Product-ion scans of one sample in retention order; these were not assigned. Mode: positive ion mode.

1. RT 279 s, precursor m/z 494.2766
strong (>30%): 398.2754 426.2713
medium (5-30%): 400.2736 399.2788 434.2530 162.0905 428.2696 436.2515 427.2753 362.2973 462.2492 435.2565 464.2464
weak (<5%): 102.0623 401.2766 494.2767 390.2935 144.0782 458.2989 363.3011 384.2593 463.2527

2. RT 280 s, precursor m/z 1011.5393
strong (>30%): 480.2811 516.2588 482.2794
medium (5-30%): 481.2848 518.2565 398.2753 517.2623 483.2829 400.2732 399.2788 519.2595
weak (<5%): 444.3032 520.2543 434.2526

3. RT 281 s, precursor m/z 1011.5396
strong (>30%): 480.2810 516.2585 482.2793
medium (5-30%): 481.2843 518.2560 398.2749 517.2617 483.2820 400.2729 519.2592 399.2786
weak (<5%): 520.2543 444.3022 434.2536

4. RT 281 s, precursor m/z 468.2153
strong (>30%): 430.1671 394.1893 432.1646 102.0621
medium (5-30%): 431.1718 396.1866 395.1933 433.1679 434.1636 169.0343 182.0443 466.1451 397.1924
weak (<5%): 432.2364 358.2094 432.3013 84.0487 468.2145 126.0122 103.0656 428.2692 434.2359

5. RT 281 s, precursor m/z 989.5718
strong (>30%): 496.2974 480.2808 434.2527 436.2523 494.2753 398.2758
medium (5-30%): 482.2804 497.3004 516.2576 462.2500 518.2545 481.2847 435.2571 464.2454 437.2557 400.2713 495.2800 162.0905 399.2790 517.2616 483.2838 458.3016

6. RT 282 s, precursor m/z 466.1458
strong (>30%): 430.1672 394.1895 432.1647
medium (5-30%): 431.1706 396.1878 395.1931 433.1665 466.1451 169.0340 182.0435 102.0621 434.1630
weak (<5%): 397.1909 358.2116 428.2687 126.0106 426.2702 168.0265 170.0405

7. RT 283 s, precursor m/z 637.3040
strong (>30%): 581.2413 551.2646 637.3017 552.2675 525.1775 393.0784 582.2448
medium (5-30%): 337.0141 398.2743 531.2379 553.2712 480.2817 526.1815 619.2875 147.0939 559.2310 469.1146 549.2448 400.2766 595.2507 394.0866 239.0292

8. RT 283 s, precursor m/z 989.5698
strong (>30%): 434.2532 496.2963 436.2508 494.2767 462.2492 480.2821
medium (5-30%): 435.2575 398.2758 464.2469 497.2979 516.2596 495.2791 437.2538 482.2806 162.0903 518.2561 481.2855 438.2505 463.2537 400.2718 498.2730 465.2486

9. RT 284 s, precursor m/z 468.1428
strong (>30%): 430.1671 394.1895 432.1647
medium (5-30%): 431.1704 396.1871 395.1926 433.1682 434.1629 169.0340 182.0433 466.1452 468.1427 397.1903
weak (<5%): 358.2112 126.0111 102.0623 168.0261 170.0401

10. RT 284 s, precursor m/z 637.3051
strong (>30%): 581.2411 393.0794 525.1780 637.3046 582.2446 337.0140
medium (5-30%): 551.2643 552.2684 526.1793 469.1135 583.2470 394.0832 147.0925 398.2753
weak (<5%): 338.0155 480.2805 239.0326 531.2330 553.2715 400.2711 482.2790

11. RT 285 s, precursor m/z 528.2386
strong (>30%): 432.2372 434.2348 460.2339
medium (5-30%): 462.2311 433.2408 470.2129 396.2600 468.2150 162.0901 461.2366 435.2379 498.2079 496.2087 424.2546 398.2588 469.2209 528.2355 102.0620 397.2631
weak (<5%): 492.2594 463.2360 144.0777

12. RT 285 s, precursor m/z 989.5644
strong (>30%): 434.2528 496.2951 494.2761 436.2514 480.2805 462.2488
medium (5-30%): 398.2757 435.2573 482.2791 464.2496 495.2826 481.2854 516.2587 518.2592 162.0900 497.2961 437.2526 463.2512 438.2503 498.2718 400.2727 426.2710

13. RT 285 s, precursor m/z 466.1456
strong (>30%): 430.1678 394.1897 432.1652
medium (5-30%): 431.1709 396.1872 395.1929 169.0344 182.0432 433.1682 466.1457 434.1628
weak (<5%): 358.2110 397.1903 126.0112 170.0413 168.0263

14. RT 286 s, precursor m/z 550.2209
strong (>30%): 432.2374 434.2350 396.2598
medium (5-30%): 514.2429 433.2418 516.2413 478.2650 435.2383 397.2627 398.2582 515.2456
weak (<5%): 436.2346 480.2629 479.2690 468.2157 517.2422 470.2147

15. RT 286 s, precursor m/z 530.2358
strong (>30%): 432.2375 434.2352 460.2331
medium (5-30%): 462.2306 433.2413 396.2603 468.2156 162.0905 470.2134 435.2388 461.2368 424.2554 436.2343 498.2074 496.2094 102.0621 472.2103 398.2589 397.2621 463.2330 515.2419 528.2362

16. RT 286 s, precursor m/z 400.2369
strong (>30%): 346.2467 382.2254 153.0374
medium (5-30%): 384.2235 347.2500 364.2578 383.2284 400.2370 166.0463 152.0301 398.2734 348.2482 304.1988 365.2627
weak (<5%): 340.1761 111.9953 154.0447 385.2270

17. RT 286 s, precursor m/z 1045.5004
strong (>30%): 480.2813 516.2518 514.2433 518.2548
medium (5-30%): 482.2792 550.2202 481.2846 552.2175 515.2464 398.2757 517.2554 432.2379 519.2598 434.2380 483.2816 478.2666 554.2159 551.2264 553.2207 400.2731 399.2790
weak (<5%): 520.2556

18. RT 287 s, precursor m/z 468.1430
strong (>30%): 430.1673 394.1895 432.1644
medium (5-30%): 396.1871 431.1705 395.1931 433.1681 169.0339 434.1627 182.0434 466.1447 468.1417 397.1904
weak (<5%): 126.0111 358.2115 170.0407 168.0259 336.1455

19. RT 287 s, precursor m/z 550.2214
strong (>30%): 432.2374 434.2352 396.2594
medium (5-30%): 514.2426 433.2409 516.2407 478.2647 435.2377 398.2583 397.2624 515.2459
weak (<5%): 436.2335 480.2631 479.2686 476.2159 468.2133 470.2130 521.2524 517.2433

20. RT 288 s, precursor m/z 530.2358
strong (>30%): 432.2373 434.2347 460.2330
medium (5-30%): 470.2123 468.2150 462.2307 433.2404 162.0906 396.2602 435.2376 461.2364 496.2108 436.2331 498.2076 424.2562 472.2102 398.2570 102.0623 528.2377 463.2351 469.2173 471.2158

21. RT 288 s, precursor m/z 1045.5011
strong (>30%): 480.2811 516.2509 514.2435 518.2543 482.2794
medium (5-30%): 550.2207 481.2847 552.2181 517.2553 515.2464 398.2751 432.2372 434.2384 519.2579 554.2154 483.2816 478.2666 551.2247 553.2218 400.2739 399.2781
weak (<5%): 520.2546

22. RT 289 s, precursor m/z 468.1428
strong (>30%): 430.1674 394.1894 432.1650
medium (5-30%): 396.1873 431.1705 395.1927 433.1684 182.0433 434.1627 169.0343 466.1449 397.1902 468.1425 358.2109
weak (<5%): 126.0111 170.0406 168.0259 336.1454 238.1108

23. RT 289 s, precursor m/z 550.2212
strong (>30%): 432.2374 434.2352 396.2595 514.2423
medium (5-30%): 433.2409 516.2402 478.2651 435.2386 398.2570 397.2630 515.2455
weak (<5%): 436.2331 480.2637 479.2685 517.2433 468.2159 476.2169 470.2125 521.2522

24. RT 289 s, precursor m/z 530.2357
strong (>30%): 432.2372 434.2347 460.2336 468.2151
medium (5-30%): 470.2121 462.2310 433.2408 396.2601 162.0906 435.2398 496.2104 461.2365 424.2549 498.2076 436.2336 472.2094 471.2150 398.2577 102.0624 463.2342 469.2195 397.2625

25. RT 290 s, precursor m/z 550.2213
strong (>30%): 432.2374 434.2352 396.2592 514.2432
medium (5-30%): 433.2409 516.2402 478.2650 435.2385 398.2573 397.2625 515.2460
weak (<5%): 480.2633 436.2337 479.2689 468.2161 470.2122 517.2433

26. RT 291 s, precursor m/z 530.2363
strong (>30%): 432.2373 434.2354 460.2335 468.2153 470.2126
medium (5-30%): 462.2318 433.2407 396.2596 162.0904 435.2417 507.2719 496.2108 498.2080 461.2354 472.2101 424.2560 436.2329 471.2152 469.2184 447.2137 102.0622 398.2588

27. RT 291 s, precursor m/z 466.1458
strong (>30%): 430.1677 394.1898 432.1651
medium (5-30%): 396.1869 431.1707 432.2374 395.1931 169.0344 182.0443 433.1697 434.2383 396.2609 358.2115 466.1458 434.1633 432.3010
weak (<5%): 397.1921 126.0114 170.0411 433.2428 222.0757 224.0920

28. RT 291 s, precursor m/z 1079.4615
strong (>30%): 514.2437 516.2411 550.2208 552.2181
medium (5-30%): 515.2470 432.2377 551.2241 517.2435 554.2160 553.2209 434.2360 478.2666 518.2396
weak (<5%): 433.2418 468.2142 470.2123 555.2203 480.2643 479.2694 435.2397 396.2591

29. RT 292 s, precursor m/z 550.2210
strong (>30%): 432.2374 434.2350 396.2596 514.2426
medium (5-30%): 433.2413 516.2401 478.2650 435.2380 398.2572 397.2632 515.2465
weak (<5%): 436.2329 480.2631 479.2692 468.2147 470.2134 517.2437

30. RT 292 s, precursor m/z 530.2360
strong (>30%): 432.2373 434.2353 460.2331 468.2148 470.2123
medium (5-30%): 507.2724 462.2310 433.2403 435.2434 396.2595 162.0904 496.2110 498.2082 447.2136 461.2347 472.2098 424.2559 436.2338 469.2181 471.2157 398.2570 506.2272

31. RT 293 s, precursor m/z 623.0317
strong (>30%): 623.0311 540.0039 477.9847
medium (5-30%): 558.0146 393.9637 475.9890 455.9824 415.9669 413.9704 331.9441 541.0055 351.9512 457.9788
weak (<5%): 289.9303

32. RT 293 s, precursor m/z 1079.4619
strong (>30%): 514.2433 516.2408 550.2206 552.2181
medium (5-30%): 515.2465 432.2377 551.2241 517.2442 554.2155 434.2345 553.2219 478.2659 518.2393
weak (<5%): 433.2406 468.2156 480.2645 470.2136 555.2197 396.2581 479.2684 435.2392

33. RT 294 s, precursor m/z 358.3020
strong (>30%): 105.0413
medium (5-30%): 358.3014 122.0698 106.0445 148.0520
weak (<5%): 103.0257 204.1190 190.1032 218.1366 95.0555

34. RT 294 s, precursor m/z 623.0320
strong (>30%): 623.0309 540.0035 477.9851
medium (5-30%): 558.0144 393.9630 475.9887 455.9828 413.9702 415.9663 541.0060 331.9426 351.9500 621.2717
weak (<5%): 289.9315 457.9797

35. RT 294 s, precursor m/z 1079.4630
strong (>30%): 514.2428 516.2402 550.2204 552.2173
medium (5-30%): 515.2471 432.2373 551.2233 517.2436 434.2350 553.2210 554.2155 478.2646 518.2383
weak (<5%): 433.2406 468.2143 555.2170 470.2131 435.2379 480.2628 535.2661 396.2610 479.2706

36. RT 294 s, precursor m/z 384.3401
strong (>30%): 352.3120 366.3275
medium (5-30%): 353.3153 120.0745 367.3321 384.3352
weak (<5%): 88.0456 102.0618 142.0622 354.3177 130.0588

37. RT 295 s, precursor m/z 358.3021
strong (>30%): 105.0411
medium (5-30%): 358.3008 122.0698 106.0446
weak (<5%): 148.0517 103.0248 79.0220 190.1029 95.0558

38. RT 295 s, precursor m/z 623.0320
strong (>30%): 623.0317 540.0032 477.9850
medium (5-30%): 558.0146 393.9628 475.9894 455.9824 621.2704 413.9690 415.9658 331.9435 541.0054 351.9503 289.9305
weak (<5%): 457.9775 353.9459 373.9572

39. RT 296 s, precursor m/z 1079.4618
strong (>30%): 514.2430 516.2410 550.2202 552.2174
medium (5-30%): 515.2469 432.2372 551.2233 553.2203 517.2442 554.2157 478.2643 434.2352 518.2386
weak (<5%): 468.2148 433.2417 480.2648 555.2160 470.2135 479.2707 396.2592 435.2380

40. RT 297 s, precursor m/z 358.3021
strong (>30%): 105.0412
medium (5-30%): 358.3024 122.0701 106.0448
weak (<5%): 148.0519 204.1200 103.0256 83.0543

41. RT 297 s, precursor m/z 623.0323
strong (>30%): 623.0319 540.0039 477.9856
medium (5-30%): 558.0146 393.9633 475.9901 455.9828 413.9705 415.9655 621.2717 331.9445 541.0075 351.9510 289.9317
weak (<5%): 457.9776 353.9448

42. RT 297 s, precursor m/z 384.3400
strong (>30%): 352.3118
medium (5-30%): 366.3284 353.3148 120.0755 367.3315 384.3382
weak (<5%): 88.0449 142.0635 102.0614 354.3189

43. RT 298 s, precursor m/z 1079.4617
strong (>30%): 514.2438 516.2400 550.2222 552.2189
medium (5-30%): 535.2725 515.2433 579.2350 551.2219 434.2364 432.2399 518.2348 554.2157 478.2668 536.2734 580.2344 517.2413 553.2266 555.2264
weak (<5%): 480.2683 557.2526 396.2570 601.2069

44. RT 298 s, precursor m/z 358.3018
strong (>30%): 105.0412
medium (5-30%): 358.3010 122.0702 106.0446
weak (<5%): 148.0511 103.0259 135.0922 204.1202

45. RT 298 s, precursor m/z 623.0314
strong (>30%): 623.0319 540.0037 477.9852
medium (5-30%): 558.0157 475.9904 393.9636 455.9826 413.9704 415.9672 541.0071 331.9438 351.9511 621.2705 289.9297
weak (<5%): 457.9783 269.9237 559.0198 478.9834

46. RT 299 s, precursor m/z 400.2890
strong (>30%): 102.0622
medium (5-30%): 84.0491 364.3154
weak (<5%): 103.0645 121.0754 81.0380 362.2428 135.0918 95.0552 107.0560 338.2950 93.0404

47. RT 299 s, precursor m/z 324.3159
strong (>30%): 324.3162
medium (5-30%): 156.1155 170.1336 184.1483 88.0813 198.1672 254.2359 212.1827 83.0547 71.0521
weak (<5%): 185.1511 135.0910 97.0711 268.2463 142.0963 95.0549 111.0527 240.2198 149.1077 114.0623 93.0387 107.0581

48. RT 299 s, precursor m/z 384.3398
strong (>30%): 352.3111 366.3294
medium (5-30%): 353.3152 384.3360 88.0431 120.0758 367.3332 354.3250
weak (<5%): 136.0372 142.0608 338.3378 95.0556 156.1204 102.0616 97.0689

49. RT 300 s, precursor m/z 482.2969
strong (>30%): 364.3127 400.2910
medium (5-30%): 402.2886 365.3163 401.2937 446.3186 403.2919
weak (<5%): 482.2956 447.3227 366.3193

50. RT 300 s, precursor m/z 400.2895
strong (>30%): 102.0621 362.2424
medium (5-30%): 364.3126 363.2452 84.0496 365.3153 103.0647 398.2206
weak (<5%): 95.0563 364.2439 133.0760 121.0757 97.0709 182.0435 105.0410 109.0705 126.0116 263.2221

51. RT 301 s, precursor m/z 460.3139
strong (>30%): 400.2906 364.3129 428.2866 392.3084 402.2886 401.2934
medium (5-30%): 365.3164 162.0903 430.2843 429.2899 393.3125 102.0623 460.3151 403.2919 144.0780
weak (<5%): 422.2232 424.3382 386.2744 350.2965 366.3195 130.0604 431.2894

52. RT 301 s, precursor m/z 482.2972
strong (>30%): 364.3129 400.2908 402.2894
medium (5-30%): 401.2943 365.3164 446.3183 403.2917 482.2979
weak (<5%): 447.3233 366.3197

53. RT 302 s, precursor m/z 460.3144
strong (>30%): 400.2906 364.3126 428.2872 392.3087 402.2885
medium (5-30%): 401.2947 365.3162 162.0904 430.2848 429.2898 393.3120 102.0626 460.3136 403.2915
weak (<5%): 144.0776 366.3195 422.2205 386.2744 424.3351 431.2885 130.0610 350.2957

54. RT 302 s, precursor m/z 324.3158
strong (>30%): 324.3156
medium (5-30%): 170.1318 156.1159 184.1499 88.0811 198.1665 142.0988 95.0530 212.1808 226.2004 114.0645 83.0532 69.0357 121.0751 254.2364 71.0522 149.1083 97.0707 219.1966 268.2453 135.0931
weak (<5%): 282.2627

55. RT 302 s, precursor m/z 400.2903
strong (>30%): 362.2430 102.0622 398.2212
medium (5-30%): 400.2869 364.3126 363.2459 169.0341 182.0434 126.0109 364.2417 84.0496 365.3159
weak (<5%): 168.0257 170.0405 95.0556 304.2003 103.0662 365.2434

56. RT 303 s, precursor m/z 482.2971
strong (>30%): 400.2910 364.3129 402.2890
medium (5-30%): 401.2944 365.3164 446.3193 403.2917 482.2970
weak (<5%): 366.3190 447.3222

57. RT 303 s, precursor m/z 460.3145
strong (>30%): 400.2911 364.3129 428.2871 392.3088 402.2890
medium (5-30%): 401.2943 365.3163 162.0905 430.2854 429.2906 102.0623 393.3123 460.3137 144.0779 403.2915
weak (<5%): 386.2751 424.3354 366.3195 130.0611 350.2970 431.2897

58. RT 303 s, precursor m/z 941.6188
strong (>30%): 482.2970 446.3192 400.2916 484.2953
medium (5-30%): 483.3003 447.3226 364.3127 402.2890 401.2949 485.2980
weak (<5%): 365.3162 448.3262 403.2913

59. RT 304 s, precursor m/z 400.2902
strong (>30%): 362.2428 398.2205 400.2895
medium (5-30%): 364.3131 363.2456 102.0623 169.0343 182.0430 364.2435 126.0110 365.3166
weak (<5%): 170.0406 168.0270 304.1978

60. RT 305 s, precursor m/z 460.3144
strong (>30%): 364.3127 400.2908 392.3090
medium (5-30%): 428.2869 365.3164 402.2889 401.2944 162.0903 393.3120 430.2846 429.2903 102.0624 460.3143
weak (<5%): 144.0778 403.2916 366.3193 386.2751 350.2974 130.0609 424.3361

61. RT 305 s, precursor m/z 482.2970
strong (>30%): 364.3128 400.2910
medium (5-30%): 365.3166 402.2890 401.2943 446.3188
weak (<5%): 403.2911 482.2963 447.3219 366.3200

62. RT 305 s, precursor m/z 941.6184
strong (>30%): 446.3191 482.2970
medium (5-30%): 447.3224 364.3129 400.2912 484.2948 483.3000 402.2896 401.2942 365.3159
weak (<5%): 485.2972 448.3257

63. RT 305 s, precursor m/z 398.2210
strong (>30%): 362.2426 398.2207
medium (5-30%): 363.2456 364.3124 169.0342 182.0436 126.0111 102.0625 364.2429
weak (<5%): 365.3165 304.1978 170.0397 168.0272 210.0766

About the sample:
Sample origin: Moorena bouillonii
Acquired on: impact HD
Setting: American Samoa
Latitude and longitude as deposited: 14.33 S, 170.80 W
Material: cyanobacterial biomass
Shrimp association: shrimp
Extract: dichloromethane-methanol (2:1)
Dataset: Moorena bouillonii extracts
